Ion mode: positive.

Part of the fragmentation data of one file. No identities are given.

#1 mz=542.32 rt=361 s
56.87 3
59.46 2
69.01 3
69.71 3
83.63 3
86.10 25
87.75 3
95.36 3
104.11 100
140.85 3
146.98 49
202.64 3
210.32 3
214.98 24
294.98 3
314.12 3
337.27 18
483.25 55

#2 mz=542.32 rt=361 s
67.05 5
69.07 7
75.59 4
81.07 6
86.10 44
95.09 7
104.11 100
114.44 4
146.98 29
272.36 5
283.44 4
443.09 4
446.14 4

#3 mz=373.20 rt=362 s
57.07 21
58.50 21
60.29 22
61.17 19
63.96 21
67.05 27
74.90 19
92.80 22
95.05 33
95.09 100
109.10 31
111.01 24
125.02 28
135.04 34
161.08 23
200.33 27
219.99 34
251.58 27
269.40 22
277.54 26
367.16 21
373.20 34

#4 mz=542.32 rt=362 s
57.44 8
86.10 34
104.11 100
108.91 6
137.58 8
138.48 8
146.98 28
188.53 8
220.01 8
333.83 7

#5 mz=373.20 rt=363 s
67.05 100
82.81 21
88.50 23
105.33 25
117.00 22
147.90 23
161.37 21
220.00 37

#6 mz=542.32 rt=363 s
54.40 6
86.10 16
100.18 7
104.11 100
112.55 7
146.98 46
146.99 8
211.23 8
214.99 69
258.14 7
304.25 9
337.27 13
364.80 7
408.55 6
464.34 7
483.25 53

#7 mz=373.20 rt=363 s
56.12 54
59.11 50
81.07 63
83.65 50
95.09 100
121.26 53
157.02 59
220.00 84
271.69 64
355.24 79

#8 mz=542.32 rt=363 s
52.37 24
79.08 24
82.28 24
82.40 30
86.10 42
95.09 25
104.11 100
152.36 25
196.54 26
220.00 59

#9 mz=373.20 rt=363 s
52.32 2
57.17 2
65.43 2
71.06 2
111.01 6
115.30 2
116.46 2
117.53 2
125.02 2
135.04 25
135.32 2
142.41 2
158.45 2
176.48 2
216.24 11
242.16 2
261.15 7
279.16 11
304.25 3
355.24 4
373.20 100
373.47 2

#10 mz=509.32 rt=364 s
50.96 2
51.89 2
60.61 2
83.42 2
88.33 2
201.39 2
224.08 2
368.12 2
509.32 100

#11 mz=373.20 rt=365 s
67.89 7
70.75 8
79.67 7
135.04 18
171.45 9
183.20 9
215.18 69
304.23 9
355.24 19
373.20 100

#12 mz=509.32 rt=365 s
56.59 3
59.09 3
87.75 3
90.52 3
258.05 3
286.80 3
319.66 3
509.32 100

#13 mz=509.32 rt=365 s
52.92 11
66.63 10
70.04 11
101.68 11
104.95 11
109.80 11
220.01 22
509.32 100

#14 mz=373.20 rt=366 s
86.65 18
93.54 16
94.19 17
94.25 20
99.86 16
116.45 17
135.04 20
135.26 18
216.23 100
304.26 32
355.24 74
373.20 94

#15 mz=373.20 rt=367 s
52.78 24
71.51 22
140.57 23
186.33 29
216.22 55
216.24 62
221.32 26
300.92 26
311.74 24
373.21 100

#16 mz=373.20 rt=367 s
66.56 68
68.67 100
75.02 71
79.95 77
125.20 73
125.70 86
138.44 70
360.55 83

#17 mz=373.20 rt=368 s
50.19 18
56.94 18
63.52 18
70.58 17
73.25 16
94.28 19
117.92 17
216.24 100
304.25 29
308.37 19
373.21 93

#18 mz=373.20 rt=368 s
66.20 24
82.45 27
133.64 26
159.15 26
178.20 29
185.37 29
220.00 100
373.21 45

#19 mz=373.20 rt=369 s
51.35 29
51.54 23
54.39 20
60.14 24
206.87 27
216.24 81
304.26 35
373.21 100

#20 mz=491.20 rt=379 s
95.05 3
105.03 100
178.62 2
215.26 16
291.41 2
354.14 30
368.01 2
377.14 9
386.14 2
405.51 2
445.16 9
476.18 3
491.13 4
491.20 77

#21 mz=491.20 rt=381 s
53.04 5
54.90 5
90.61 5
95.05 6
105.03 100
191.22 5
209.61 5
220.00 8
339.12 6
354.15 12

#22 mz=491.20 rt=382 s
55.81 18
57.71 19
85.00 20
95.05 31
105.03 100
146.00 21
220.01 30
252.48 21

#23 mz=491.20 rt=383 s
56.35 9
56.69 7
63.69 8
73.91 8
83.81 10
105.03 100
128.11 9
157.37 8
195.62 10
215.26 70
354.14 32
491.20 98

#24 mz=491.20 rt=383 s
73.80 21
75.06 21
89.88 21
92.72 24
105.03 100
219.01 27
220.00 40
442.36 29

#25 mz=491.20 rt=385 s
54.96 21
60.49 22
62.41 24
91.41 23
95.52 25
105.03 100
122.00 25
128.49 23
198.31 21
219.99 25
220.01 29
433.01 25

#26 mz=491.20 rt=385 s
64.35 12
65.90 12
70.60 11
71.64 13
74.33 12
80.93 12
81.04 12
84.15 11
105.03 100
139.76 13
141.66 13
161.26 13
181.62 14
199.97 13
200.32 12
215.25 31
215.27 62
304.27 19
354.14 20
390.10 14
491.20 78
491.31 20

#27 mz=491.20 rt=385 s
58.48 16
85.63 15
91.82 16
105.03 100
112.94 16
188.88 16
220.01 28
437.18 17

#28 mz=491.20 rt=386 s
52.28 100
53.51 85
67.29 85
107.30 99
115.37 92
124.17 88
196.49 88
388.38 86

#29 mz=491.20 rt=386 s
62.48 25
63.58 23
79.28 24
105.03 100
208.19 25
219.99 33
287.35 25
359.49 31

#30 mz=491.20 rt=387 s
51.31 75
64.24 71
79.01 68
105.03 89
172.74 69
177.33 69
219.99 100
248.21 74
394.76 69
444.09 70

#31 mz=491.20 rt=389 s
53.13 66
123.38 68
131.60 78
161.00 67
163.91 69
219.99 76
220.02 100
242.57 78
251.07 70
372.25 87

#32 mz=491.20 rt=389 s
77.17 16
105.03 30
192.48 16
215.27 100
237.07 16
251.06 15
260.40 15
399.84 15
400.73 18
491.20 22
